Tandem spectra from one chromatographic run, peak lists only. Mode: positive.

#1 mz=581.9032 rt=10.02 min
117.0911 16
133.0862 100
144.0763 80
146.0940 26
166.0885 26
177.1108 67
188.1034 21
210.1170 16
232.1221 14
283.2660 19
311.2943 46
333.1872 55
375.2026 22
377.2081 25
419.2244 16
421.2418 14
441.3037 17
458.3176 18
569.3124 23

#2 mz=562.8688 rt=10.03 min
133.0840 12
144.0757 6
166.0894 2
177.1124 7
221.1345 3
232.1211 2
333.1827 6
377.2113 4
378.2147 2
391.1916 2
457.3190 2
465.2672 2
481.2613 3
559.4159 38
560.4207 95
562.8693 100

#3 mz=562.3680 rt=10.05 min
133.0848 5
144.0759 5
166.0897 5
177.1112 6
210.1189 2
221.1387 3
333.1819 3
377.2194 3
421.2401 2
559.4166 100
560.4203 89
562.3676 97

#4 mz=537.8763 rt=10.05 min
117.0936 16
122.0640 16
133.0860 82
144.0764 80
146.0903 19
166.0889 32
177.1116 100
178.1152 17
179.1204 20
188.0982 19
221.1360 47
283.2607 22
333.1846 43
375.1961 22
377.2126 56
385.2556 23
421.2379 46
427.3021 17
471.3232 24
485.3408 19
525.2828 24
529.3969 16

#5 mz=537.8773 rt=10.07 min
102.0686 21
124.0810 19
133.0857 100
144.0765 43
155.1006 12
166.0904 28
177.1093 87
188.0997 13
210.1130 18
221.1339 16
289.1641 16
333.1867 25
376.2067 12
377.2140 28
378.2169 15
419.2191 14
421.2369 20
429.2740 11
437.2388 10
441.3102 11
443.3023 11
471.3172 16
525.2859 12

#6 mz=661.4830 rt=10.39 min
661.4843 100

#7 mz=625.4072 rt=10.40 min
133.0860 93
144.0761 100
166.0879 67
177.1122 90
188.1030 63
199.0928 31
210.1159 34
221.1396 37
254.1432 18
333.1876 35
377.2134 51
378.2162 34
419.2254 24
421.2437 36
463.2567 17
499.3636 19
543.3898 23
613.3345 21

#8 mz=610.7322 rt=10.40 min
102.0674 13
124.0800 14
133.0856 100
144.0765 67
155.0969 12
166.0890 39
167.0925 13
177.1123 96
178.1187 13
188.1031 52
210.1162 33
221.1384 32
289.1609 13
333.1842 28
334.1912 12
375.2000 18
377.2146 42
421.2384 31
443.2972 12
455.3313 12
499.3584 18
513.3737 16

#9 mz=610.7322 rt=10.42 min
102.0659 13
124.0810 12
133.0850 100
144.0769 35
166.0890 22
177.1113 64
178.1130 10
188.1009 29
199.0981 12
210.1167 20
221.1387 20
265.1625 10
333.1887 17
377.2136 23
419.2220 13
421.2434 23
465.2659 14
481.2623 10
569.3124 12
595.4686 15

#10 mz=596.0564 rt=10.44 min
122.0646 18
124.0817 14
133.0856 100
144.0767 69
166.0894 45
177.1117 96
188.1015 42
210.1156 13
221.1371 30
276.1556 12
333.1856 27
375.2008 12
377.2142 37
419.2295 12
421.2389 25
463.2449 23
471.3271 12
513.3819 12
569.3116 18

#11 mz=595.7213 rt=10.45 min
117.0932 15
133.0855 100
144.0757 44
166.0895 61
177.1114 50
188.1005 18
199.0929 16
221.1361 23
232.1252 15
333.1878 38
377.2123 33
419.2216 23
421.2428 30
463.2535 17
485.3438 14
513.3802 14
569.3149 19

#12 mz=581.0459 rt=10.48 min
133.0854 100
144.0766 65
166.0883 66
177.1117 77
188.1018 38
199.0891 21
210.1143 25
221.1392 19
232.1279 23
331.1704 19
333.1843 28
377.2135 26
419.2173 19
421.2422 35
569.3137 30

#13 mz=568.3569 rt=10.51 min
133.0867 35
144.0750 31
161.0444 15
166.0890 30
177.1093 25
188.1004 15
199.0938 14
289.1557 12
333.1815 25
377.2132 31
419.2236 13
421.2407 23
513.3741 13
525.2797 12
568.3559 100

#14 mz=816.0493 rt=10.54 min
102.0688 17
117.0916 24
133.0851 100
144.0755 58
155.1004 17
166.0882 58
177.1104 78
188.1010 25
210.1158 22
221.1362 34
232.1286 16
254.1419 15
333.1848 20
341.3330 14
377.2150 23
419.2227 32
455.3268 15
816.0538 16

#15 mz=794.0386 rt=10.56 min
102.0670 11
113.0582 9
133.0862 100
134.0895 9
141.1629 10
144.0768 68
155.0991 11
166.0907 40
177.1117 59
188.1022 20
210.1152 12
221.1375 24
232.1271 9
254.1426 9
265.1631 13
289.1623 13
309.1888 8
333.1859 25
336.2512 10
341.3389 9
375.1931 16
377.2109 21
419.2335 11
421.2408 14
543.3887 11
551.3020 8
727.4147 9
794.0391 8

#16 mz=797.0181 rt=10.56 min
133.0857 15
144.0767 12
166.0880 9
177.1130 7
178.1115 3
188.1011 9
200.1009 2
221.1360 5
232.1306 3
254.1484 2
265.1677 2
276.1532 2
333.1859 4
341.3318 2
377.2124 7
399.2755 3
469.3641 2
471.3219 3
485.3564 4
789.4458 3
794.0369 4
794.5347 4
795.0391 2
797.0161 100

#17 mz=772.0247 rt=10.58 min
117.0916 18
124.0798 11
133.0858 93
144.0758 100
155.0995 16
166.0894 90
177.1114 77
188.1038 50
199.0923 16
210.1143 29
221.1391 32
232.1289 15
254.1390 13
265.1626 16
289.1583 13
297.3183 11
309.1888 13
333.1897 28
358.7703 11
375.1965 13
377.2144 27
385.3637 13
399.2749 12
419.2201 16
421.2453 24
457.3111 11
551.2950 13
772.0269 22

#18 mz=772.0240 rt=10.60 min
102.0654 11
117.0895 17
133.0860 100
134.0883 11
144.0767 75
155.0966 14
166.0890 46
175.0949 15
177.1109 69
188.1022 30
199.0971 9
210.1139 20
221.1370 36
232.1281 25
254.1393 9
289.1631 15
309.1848 14
333.1870 16
341.3442 10
353.2137 9
375.1978 9
377.2131 25
419.2238 9
421.2365 21
457.3154 9
463.2502 9
529.3731 12
613.3326 9

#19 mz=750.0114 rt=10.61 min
133.0851 100
134.0889 9
135.1015 9
144.0763 50
146.0969 14
155.0966 13
161.1149 10
166.0885 43
175.0985 10
177.1112 71
188.1019 34
210.1155 27
221.1386 26
232.1325 18
254.1416 10
265.1630 15
283.1769 9
292.2293 10
314.2463 11
333.1861 29
358.2662 10
375.1985 15
377.2120 20
419.2192 10
421.2352 15
657.3625 12
745.4174 14
750.0068 10

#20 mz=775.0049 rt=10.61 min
133.0864 11
144.0763 8
166.0895 12
177.1122 8
188.1037 4
210.1129 4
221.1409 2
232.1273 3
254.1387 5
276.1503 3
333.1913 4
377.2115 5
421.2351 6
463.2639 3
775.0063 100

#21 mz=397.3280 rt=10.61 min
352.3926 5
382.4070 11
397.3271 100

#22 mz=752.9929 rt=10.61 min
133.0859 8
144.0758 7
161.1178 1
166.0881 5
177.1109 6
178.1173 1
188.1004 3
210.1151 1
232.1259 2
265.1659 2
289.1594 1
331.1700 1
333.1899 2
377.2127 3
421.2396 2
463.2460 2
485.3443 2
499.3684 2
500.3441 1
558.4088 1
683.3775 1
745.3989 1
750.0079 1
750.5176 1
751.0219 1
752.9915 100

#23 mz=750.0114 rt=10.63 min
117.0919 16
124.0799 14
131.0715 13
133.0857 90
134.0882 19
144.0765 79
166.0886 45
175.0952 12
177.1113 100
188.1006 53
210.1155 29
221.1382 26
232.1250 15
243.1230 17
333.1873 30
341.3404 21
376.2026 13
377.2116 41
421.2408 30
435.2166 13
457.3151 14
463.2474 17
471.3303 15
513.3708 19
543.3866 12
551.3055 17
745.4207 15
750.0177 20

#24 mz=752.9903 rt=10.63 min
131.0701 1
133.0845 4
134.0903 1
144.0756 6
166.0879 4
177.1120 7
178.1148 1
188.1043 4
201.1076 1
210.1149 3
221.1376 3
243.1177 2
254.1440 1
265.1667 1
333.1865 2
334.1937 1
375.1884 2
377.2084 2
378.2227 1
413.2889 1
421.2359 3
422.2448 1
657.3776 1
750.0071 1
752.9900 100

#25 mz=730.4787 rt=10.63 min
102.0681 1
111.1174 1
133.0852 6
134.0911 1
144.0761 9
166.0876 4
175.0947 1
177.1113 7
188.1017 3
210.1175 1
221.1360 2
276.1584 1
289.1605 1
333.1859 2
336.2556 1
377.2104 2
378.2118 1
421.2364 2
422.2511 1
457.3090 1
463.2396 1
469.3515 1
471.3326 1
485.3378 1
567.2957 1
730.4761 100

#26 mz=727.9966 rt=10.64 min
117.0889 17
122.0628 17
124.0791 17
133.0860 100
134.0886 15
144.0755 92
146.0953 11
155.0967 19
166.0888 72
177.1110 98
178.1125 15
188.1028 46
199.0937 12
210.1130 25
221.1377 42
232.1257 15
254.1422 12
265.1662 15
287.1449 16
289.1584 14
314.2419 12
333.1881 13
377.2115 35
421.2404 17
429.2832 12
435.2140 11
701.3931 11
728.0049 12

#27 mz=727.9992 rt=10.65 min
117.0889 9
124.0824 16
133.0863 100
144.0762 52
166.0900 50
169.1942 11
177.1113 73
188.1024 31
199.1242 11
210.1134 11
221.1386 32
232.1269 21
289.1632 10
331.1733 10
333.1892 32
377.2135 33
385.3660 10
419.2222 16
421.2411 21
422.2407 10
463.2514 11
469.3473 10
543.3853 9

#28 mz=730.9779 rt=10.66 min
133.0857 5
134.0887 1
144.0762 6
166.0885 6
177.1116 5
188.1018 3
210.1142 2
221.1350 3
232.1297 1
254.1438 2
289.1634 1
309.1888 1
333.1864 2
377.2150 3
378.2132 1
419.2227 1
421.2386 2
455.3157 1
465.2620 2
471.3252 1
485.3410 1
507.2733 1
701.3932 1
730.9783 100

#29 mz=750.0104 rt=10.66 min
133.0851 100
144.0755 89
166.0895 55
177.1105 74
188.1039 28
199.1194 36
210.1159 50
221.1374 52
232.1268 24
289.1544 26
336.2559 32
341.3419 36
421.2404 44
708.4658 36
708.9585 59
709.4586 39
743.3950 25

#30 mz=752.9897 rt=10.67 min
133.0854 15
144.0747 5
166.0880 11
177.1099 6
178.1060 6
188.1042 10
210.1216 5
377.2115 6
700.4314 5
708.4626 19
708.9637 11
709.4727 5
752.9894 100

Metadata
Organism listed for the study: Homo sapiens
Acquired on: maXis
Material: child mattress dust
Health: asthma
Dataset: Mattress Dust
Tags: asthma
